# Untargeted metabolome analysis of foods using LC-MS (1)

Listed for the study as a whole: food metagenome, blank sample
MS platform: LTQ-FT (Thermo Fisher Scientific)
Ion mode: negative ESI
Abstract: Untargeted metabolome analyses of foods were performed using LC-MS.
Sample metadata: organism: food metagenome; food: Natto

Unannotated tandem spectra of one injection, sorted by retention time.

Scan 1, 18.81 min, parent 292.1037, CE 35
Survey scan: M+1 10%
BEGIN PEAKS
88.913,43
141.968,50
144.007,26
145.055,8
146.992,11
156.053,9
163.951,12
201.987,100
248.228,21
262.169,4
END PEAKS

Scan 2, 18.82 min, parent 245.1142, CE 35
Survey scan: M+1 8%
BEGIN PEAKS
87.906,5
114.941,7
116.032,23
128.051,12
129.127,8
130.021,46
183.104,11
200.233,5
201.202,46
209.096,18
226.102,25
227.031,100
END PEAKS

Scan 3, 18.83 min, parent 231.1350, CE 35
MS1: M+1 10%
BEGIN PEAKS
143.064,6
187.030,100
END PEAKS

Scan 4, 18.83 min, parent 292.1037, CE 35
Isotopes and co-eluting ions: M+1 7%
BEGIN PEAKS
88.977,37
142.039,33
144.095,24
145.105,6
147.054,19
155.983,7
164.108,15
201.990,100
248.250,21
262.224,5
274.145,4
END PEAKS

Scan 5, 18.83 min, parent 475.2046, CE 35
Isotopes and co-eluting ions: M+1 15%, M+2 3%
BEGIN PEAKS
166.991,7
245.192,16
284.219,62
302.175,12
328.321,10
346.350,74
359.163,13
360.185,9
387.229,9
388.257,9
413.240,35
430.334,41
431.282,99
439.371,8
443.915,7
445.369,25
456.321,43
457.240,100
END PEAKS

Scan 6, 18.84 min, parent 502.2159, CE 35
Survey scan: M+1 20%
BEGIN PEAKS
225.090,5
238.197,4
240.172,6
242.172,5
256.207,4
258.102,12
337.158,8
355.274,16
372.303,17
373.268,13
457.290,15
458.337,14
466.278,7
471.407,21
472.320,11
483.286,86
484.284,100
485.361,10
END PEAKS

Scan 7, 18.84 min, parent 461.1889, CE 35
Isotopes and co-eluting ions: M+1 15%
BEGIN PEAKS
270.202,5
301.061,4
314.219,5
331.283,28
332.261,16
345.299,7
398.212,4
416.337,26
425.227,7
430.355,14
431.340,6
442.269,100
443.241,29
END PEAKS

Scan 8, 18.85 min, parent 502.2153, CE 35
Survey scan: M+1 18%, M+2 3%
BEGIN PEAKS
240.170,10
258.220,9
337.230,5
355.284,13
356.306,5
372.250,15
373.293,15
386.316,9
387.313,4
440.338,8
457.412,13
458.363,13
466.373,7
471.521,15
472.438,10
483.331,84
484.292,100
485.300,10
END PEAKS

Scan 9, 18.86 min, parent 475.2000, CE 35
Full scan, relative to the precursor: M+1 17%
BEGIN PEAKS
215.045,21
238.091,10
245.226,11
284.128,42
328.384,9
346.304,70
359.333,14
360.190,17
387.205,11
388.320,10
412.210,15
413.241,47
430.349,41
431.301,86
444.349,10
445.303,14
456.289,60
457.249,100
END PEAKS

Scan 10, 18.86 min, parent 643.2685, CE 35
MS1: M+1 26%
BEGIN PEAKS
452.310,5
496.289,13
514.302,100
599.384,4
624.345,4
625.366,12
626.380,7
END PEAKS

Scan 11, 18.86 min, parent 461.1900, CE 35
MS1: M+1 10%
BEGIN PEAKS
331.157,19
332.223,6
345.350,7
359.174,5
372.291,7
398.323,6
412.344,6
416.320,27
430.346,15
442.246,100
443.282,26
END PEAKS

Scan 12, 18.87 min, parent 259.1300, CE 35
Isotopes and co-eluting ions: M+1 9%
BEGIN PEAKS
127.020,5
127.965,13
130.026,16
215.171,12
222.137,6
240.174,92
241.105,100
END PEAKS

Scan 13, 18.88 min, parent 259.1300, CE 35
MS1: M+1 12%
BEGIN PEAKS
127.954,12
130.018,15
214.214,7
215.181,12
222.154,5
240.166,54
241.117,100
END PEAKS

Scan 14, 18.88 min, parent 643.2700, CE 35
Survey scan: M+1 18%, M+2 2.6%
BEGIN PEAKS
428.278,4
452.295,5
496.310,12
514.314,100
599.349,5
624.337,5
625.375,13
626.392,8
END PEAKS

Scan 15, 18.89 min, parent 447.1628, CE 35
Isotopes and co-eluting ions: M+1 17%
BEGIN PEAKS
283.119,7
287.307,6
299.193,11
316.223,11
317.288,46
330.772,9
341.319,4
345.247,11
359.308,8
384.405,10
402.318,100
403.280,5
411.308,4
416.296,10
428.324,81
429.238,17
END PEAKS

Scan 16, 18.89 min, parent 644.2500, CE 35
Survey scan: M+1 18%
BEGIN PEAKS
496.358,4
497.288,11
514.344,35
515.278,12
625.592,8
626.318,100
END PEAKS

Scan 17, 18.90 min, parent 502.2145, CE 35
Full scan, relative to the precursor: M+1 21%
BEGIN PEAKS
242.064,14
243.239,4
256.202,4
355.230,13
372.345,10
373.327,19
386.326,5
387.337,10
440.404,6
457.213,11
458.285,24
466.233,9
467.307,5
471.374,10
472.411,11
483.309,53
484.289,100
485.275,13
END PEAKS

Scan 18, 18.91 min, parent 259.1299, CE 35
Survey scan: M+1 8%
BEGIN PEAKS
127.994,17
130.025,15
215.176,11
240.271,14
241.126,100
END PEAKS

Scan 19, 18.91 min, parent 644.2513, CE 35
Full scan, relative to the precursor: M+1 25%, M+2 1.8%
BEGIN PEAKS
497.368,10
514.361,20
515.298,7
626.275,100
END PEAKS

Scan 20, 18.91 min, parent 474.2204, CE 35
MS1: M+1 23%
BEGIN PEAKS
185.116,6
215.106,49
238.082,43
256.100,17
258.164,8
345.367,7
359.221,9
369.312,6
387.275,27
412.277,26
426.188,8
429.292,15
430.374,19
443.332,10
444.324,15
455.447,24
456.285,100
457.361,7
END PEAKS

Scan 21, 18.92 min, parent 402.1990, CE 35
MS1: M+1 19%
BEGIN PEAKS
169.151,5
297.266,26
315.200,52
340.208,11
358.359,12
372.314,100
383.323,7
384.240,19
END PEAKS

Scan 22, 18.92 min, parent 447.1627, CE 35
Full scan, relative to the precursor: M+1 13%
BEGIN PEAKS
128.124,14
163.015,38
180.047,98
222.248,17
225.132,32
274.239,20
282.254,16
299.246,26
301.159,13
306.188,17
332.306,45
359.147,21
364.378,16
385.375,28
402.288,100
403.309,45
428.156,92
429.308,81
END PEAKS

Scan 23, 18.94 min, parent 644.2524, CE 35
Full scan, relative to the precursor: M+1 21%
BEGIN PEAKS
497.299,9
514.340,11
515.411,5
626.294,100
END PEAKS

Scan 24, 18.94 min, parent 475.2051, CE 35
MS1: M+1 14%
BEGIN PEAKS
215.115,26
238.138,14
241.077,11
256.096,19
259.197,10
284.192,25
298.159,28
310.207,9
328.121,37
346.262,100
387.268,9
412.280,6
427.369,6
431.331,6
439.283,5
445.275,12
456.261,38
457.259,87
END PEAKS

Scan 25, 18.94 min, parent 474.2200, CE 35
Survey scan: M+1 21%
BEGIN PEAKS
185.063,6
197.111,7
215.020,54
238.074,50
256.147,72
258.228,9
345.263,7
359.258,5
387.361,24
412.318,21
426.335,16
429.287,16
430.279,22
443.415,12
444.378,10
455.440,31
456.264,100
457.181,7
END PEAKS

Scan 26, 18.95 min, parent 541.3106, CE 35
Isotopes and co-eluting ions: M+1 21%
BEGIN PEAKS
297.313,5
454.341,10
494.379,7
499.461,6
511.366,100
523.370,7
524.436,18
END PEAKS

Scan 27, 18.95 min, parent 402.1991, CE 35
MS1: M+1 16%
BEGIN PEAKS
169.124,7
243.090,5
287.191,5
297.256,29
315.239,43
340.322,8
357.294,6
358.288,45
371.228,5
372.337,100
383.384,12
384.290,18
END PEAKS

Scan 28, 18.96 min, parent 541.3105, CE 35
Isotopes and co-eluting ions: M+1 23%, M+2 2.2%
BEGIN PEAKS
297.325,5
454.457,10
494.456,8
499.373,6
511.392,100
523.450,7
524.389,17
END PEAKS

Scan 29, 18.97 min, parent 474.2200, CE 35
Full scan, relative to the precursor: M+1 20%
BEGIN PEAKS
184.974,5
197.043,10
215.141,25
238.139,38
256.096,100
257.121,4
345.225,5
359.316,5
387.403,11
412.259,11
426.317,14
429.355,16
430.400,15
443.330,8
444.284,11
455.388,34
456.288,95
END PEAKS

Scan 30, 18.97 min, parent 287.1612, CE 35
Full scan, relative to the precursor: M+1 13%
BEGIN PEAKS
243.126,100
END PEAKS

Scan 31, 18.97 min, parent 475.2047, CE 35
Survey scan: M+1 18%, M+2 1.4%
BEGIN PEAKS
215.158,6
241.213,9
259.188,11
284.206,21
285.297,5
298.179,26
299.297,5
310.189,12
328.161,35
329.258,8
346.222,100
347.310,19
427.276,5
445.290,11
457.301,73
458.343,22
END PEAKS

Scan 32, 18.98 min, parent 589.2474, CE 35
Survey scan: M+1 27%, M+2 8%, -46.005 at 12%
BEGIN PEAKS
242.120,7
442.291,7
459.270,5
472.364,10
473.319,41
474.389,12
535.242,4
541.430,13
544.305,17
545.354,6
553.238,26
558.454,4
559.431,10
570.373,58
571.320,100
END PEAKS

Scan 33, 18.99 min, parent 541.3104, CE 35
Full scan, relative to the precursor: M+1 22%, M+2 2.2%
BEGIN PEAKS
454.419,12
494.475,5
499.380,6
511.365,100
523.596,7
524.405,16
END PEAKS

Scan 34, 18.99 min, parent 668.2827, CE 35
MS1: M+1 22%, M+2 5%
BEGIN PEAKS
567.338,14
624.307,100
650.345,5
END PEAKS

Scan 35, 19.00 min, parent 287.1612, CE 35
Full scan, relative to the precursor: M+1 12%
BEGIN PEAKS
243.130,100
END PEAKS

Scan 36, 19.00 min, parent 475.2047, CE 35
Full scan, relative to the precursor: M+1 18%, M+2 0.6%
BEGIN PEAKS
215.042,7
241.197,10
259.214,11
284.130,21
285.216,10
298.177,28
299.262,12
310.156,13
311.135,6
328.167,35
329.253,19
346.227,100
347.300,43
432.334,7
445.259,10
446.346,7
457.312,68
458.360,45
END PEAKS

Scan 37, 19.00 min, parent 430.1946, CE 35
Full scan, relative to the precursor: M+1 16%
BEGIN PEAKS
154.052,11
224.128,8
242.122,32
297.249,8
300.212,4
301.270,5
314.261,51
315.292,100
367.290,11
368.286,6
385.313,9
386.391,14
394.253,8
400.212,11
411.330,11
412.231,94
413.208,7
END PEAKS

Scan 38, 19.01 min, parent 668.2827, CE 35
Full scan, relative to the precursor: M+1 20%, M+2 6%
BEGIN PEAKS
567.320,15
624.329,100
650.371,5
END PEAKS

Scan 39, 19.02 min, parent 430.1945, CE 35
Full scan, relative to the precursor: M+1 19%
BEGIN PEAKS
153.949,10
224.138,8
242.143,46
297.180,9
301.205,6
314.214,41
315.178,84
367.229,6
385.296,12
386.379,16
394.322,7
400.346,10
411.189,7
412.187,100
413.182,12
END PEAKS

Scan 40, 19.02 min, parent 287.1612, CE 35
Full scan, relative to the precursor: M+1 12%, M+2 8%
BEGIN PEAKS
243.112,100
END PEAKS

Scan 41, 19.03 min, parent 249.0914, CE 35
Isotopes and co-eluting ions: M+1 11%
BEGIN PEAKS
205.003,100
END PEAKS

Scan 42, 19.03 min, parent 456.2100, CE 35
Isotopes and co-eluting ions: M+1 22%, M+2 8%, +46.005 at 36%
BEGIN PEAKS
128.005,4
181.079,6
199.073,4
212.098,58
225.176,12
243.127,100
278.278,5
291.223,5
309.262,19
327.284,42
340.241,5
394.377,7
411.133,4
412.336,11
426.186,5
437.261,10
438.242,88
439.342,4
END PEAKS

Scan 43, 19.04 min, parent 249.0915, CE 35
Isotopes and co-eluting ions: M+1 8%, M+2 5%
BEGIN PEAKS
205.005,100
END PEAKS

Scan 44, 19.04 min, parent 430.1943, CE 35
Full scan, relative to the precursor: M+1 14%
BEGIN PEAKS
127.902,5
153.952,5
224.070,9
242.057,45
297.216,10
300.227,5
301.237,6
314.213,28
315.186,52
367.293,4
368.362,5
385.320,12
386.365,11
394.255,7
400.197,12
411.329,8
412.195,100
413.228,11
END PEAKS

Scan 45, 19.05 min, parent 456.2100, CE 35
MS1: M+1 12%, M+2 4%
BEGIN PEAKS
128.041,7
181.064,8
199.117,5
212.067,55
225.103,16
242.221,5
243.156,100
278.217,6
293.197,7
309.181,25
327.265,50
340.289,6
341.273,4
394.360,9
412.294,13
426.374,8
437.249,14
438.316,95
END PEAKS

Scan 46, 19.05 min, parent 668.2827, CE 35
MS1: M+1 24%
BEGIN PEAKS
567.311,14
624.300,100
649.508,4
650.323,6
END PEAKS

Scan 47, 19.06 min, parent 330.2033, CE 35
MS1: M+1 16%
BEGIN PEAKS
214.169,19
215.203,21
229.181,8
286.180,100
312.235,4
END PEAKS

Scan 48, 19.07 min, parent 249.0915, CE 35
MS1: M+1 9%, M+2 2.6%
BEGIN PEAKS
204.995,100
END PEAKS

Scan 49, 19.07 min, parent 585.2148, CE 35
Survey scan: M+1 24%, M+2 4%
BEGIN PEAKS
292.081,26
393.167,4
456.349,4
469.423,17
470.410,10
497.689,5
523.623,5
540.477,60
541.429,49
548.315,10
549.424,8
550.410,9
554.446,13
555.332,28
566.324,100
567.359,88
568.394,14
575.751,7
END PEAKS

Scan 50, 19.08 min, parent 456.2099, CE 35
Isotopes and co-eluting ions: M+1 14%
BEGIN PEAKS
128.019,5
181.144,7
199.215,7
212.097,51
225.098,16
243.105,100
291.265,6
293.329,5
309.176,26
310.084,4
327.258,45
340.342,5
365.241,4
394.346,6
412.398,12
426.294,5
437.492,15
438.285,73
END PEAKS

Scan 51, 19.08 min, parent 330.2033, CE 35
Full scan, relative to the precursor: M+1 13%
BEGIN PEAKS
214.158,12
215.226,17
229.216,7
286.208,100
END PEAKS

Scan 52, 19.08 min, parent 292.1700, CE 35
BEGIN PEAKS
142.031,38
144.113,31
147.026,16
164.101,18
201.897,100
248.254,21
END PEAKS

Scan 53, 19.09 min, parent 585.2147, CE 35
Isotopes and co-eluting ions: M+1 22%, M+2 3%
BEGIN PEAKS
201.938,11
292.028,100
540.363,9
541.448,16
566.300,23
567.335,29
END PEAKS

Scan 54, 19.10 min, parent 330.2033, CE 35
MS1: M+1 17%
BEGIN PEAKS
214.166,10
215.110,13
229.275,7
286.187,100
END PEAKS

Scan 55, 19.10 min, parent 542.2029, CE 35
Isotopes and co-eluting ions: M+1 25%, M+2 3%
BEGIN PEAKS
292.126,14
297.290,6
413.373,4
454.354,14
494.460,6
499.440,7
511.377,100
512.368,33
523.447,11
524.335,27
525.354,9
END PEAKS

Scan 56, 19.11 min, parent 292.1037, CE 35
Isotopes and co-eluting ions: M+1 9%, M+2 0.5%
BEGIN PEAKS
127.981,6
144.082,36
147.018,18
164.095,32
248.221,21
249.183,10
275.172,100
END PEAKS

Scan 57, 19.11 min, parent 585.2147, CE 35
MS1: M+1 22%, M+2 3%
BEGIN PEAKS
201.967,9
292.178,60
438.442,8
456.362,4
457.303,9
469.370,5
470.420,10
523.438,6
524.353,4
541.320,45
542.305,50
550.391,5
555.348,12
556.438,10
567.312,66
568.333,100
569.226,10
576.385,5
END PEAKS

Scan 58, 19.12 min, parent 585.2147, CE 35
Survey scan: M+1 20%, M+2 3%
BEGIN PEAKS
201.949,13
292.099,100
469.409,5
540.326,7
541.392,16
566.297,20
567.336,18
END PEAKS

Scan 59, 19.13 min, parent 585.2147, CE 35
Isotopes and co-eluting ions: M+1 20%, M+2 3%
BEGIN PEAKS
201.973,12
292.080,100
457.322,8
470.283,13
471.295,4
494.752,6
497.430,4
523.235,10
524.260,5
541.422,68
542.369,40
555.431,11
556.491,13
567.362,64
568.365,83
569.358,5
576.603,6
END PEAKS

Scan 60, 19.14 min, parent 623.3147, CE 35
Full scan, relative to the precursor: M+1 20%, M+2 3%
BEGIN PEAKS
286.256,5
292.083,12
329.261,5
330.332,40
420.150,7
525.355,8
561.477,5
579.420,5
604.308,27
605.316,100
END PEAKS

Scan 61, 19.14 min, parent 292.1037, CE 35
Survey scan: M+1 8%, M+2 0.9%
BEGIN PEAKS
128.053,7
144.069,23
146.965,12
164.044,29
248.203,18
249.193,10
275.082,100
END PEAKS

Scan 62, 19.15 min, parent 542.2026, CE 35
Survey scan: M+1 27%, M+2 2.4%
BEGIN PEAKS
297.363,6
412.231,4
454.351,9
494.390,7
498.346,4
499.485,7
511.390,100
512.418,33
523.342,11
524.305,26
525.321,8
END PEAKS

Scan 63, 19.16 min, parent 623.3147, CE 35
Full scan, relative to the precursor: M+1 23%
BEGIN PEAKS
286.337,8
292.170,14
330.247,40
420.125,9
525.361,4
561.436,6
579.389,7
587.294,4
604.344,27
605.315,100
END PEAKS

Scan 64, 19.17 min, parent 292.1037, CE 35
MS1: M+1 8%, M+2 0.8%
BEGIN PEAKS
127.959,8
144.074,16
146.992,8
164.029,25
201.909,4
248.201,11
249.271,9
275.087,100
END PEAKS

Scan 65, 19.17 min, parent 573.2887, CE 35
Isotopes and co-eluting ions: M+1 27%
BEGIN PEAKS
511.463,5
529.326,4
555.247,100
END PEAKS

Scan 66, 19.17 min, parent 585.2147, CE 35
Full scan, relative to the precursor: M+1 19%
BEGIN PEAKS
201.873,6
292.094,37
452.401,5
457.333,5
470.244,9
523.329,6
524.297,5
540.670,4
541.366,49
542.299,50
551.378,4
556.529,8
567.321,51
568.302,100
569.317,8
576.223,8
END PEAKS

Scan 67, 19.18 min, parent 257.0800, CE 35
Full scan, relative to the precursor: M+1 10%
BEGIN PEAKS
128.033,6
239.057,100
END PEAKS

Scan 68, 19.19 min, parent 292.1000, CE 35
BEGIN PEAKS
88.973,40
142.010,40
144.133,31
147.006,14
164.005,12
202.015,100
248.261,19
END PEAKS

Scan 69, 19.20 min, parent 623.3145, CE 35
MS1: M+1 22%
BEGIN PEAKS
286.235,12
292.193,21
330.262,65
525.350,6
578.273,4
579.421,7
587.483,4
588.290,4
604.457,26
605.293,100
613.607,5
END PEAKS

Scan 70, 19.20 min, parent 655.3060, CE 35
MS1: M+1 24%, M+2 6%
BEGIN PEAKS
521.373,5
637.349,100
END PEAKS

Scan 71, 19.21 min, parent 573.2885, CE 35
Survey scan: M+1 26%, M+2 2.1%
BEGIN PEAKS
555.262,100
END PEAKS

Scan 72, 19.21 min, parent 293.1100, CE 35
BEGIN PEAKS
128.055,8
144.025,12
146.875,6
164.079,19
248.194,6
249.217,9
275.101,100
END PEAKS

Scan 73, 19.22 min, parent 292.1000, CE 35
BEGIN PEAKS
88.913,41
142.014,32
144.045,42
146.948,19
163.994,19
202.000,100
248.243,26
274.184,4
END PEAKS

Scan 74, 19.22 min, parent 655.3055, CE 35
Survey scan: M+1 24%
BEGIN PEAKS
521.331,5
637.329,100
END PEAKS
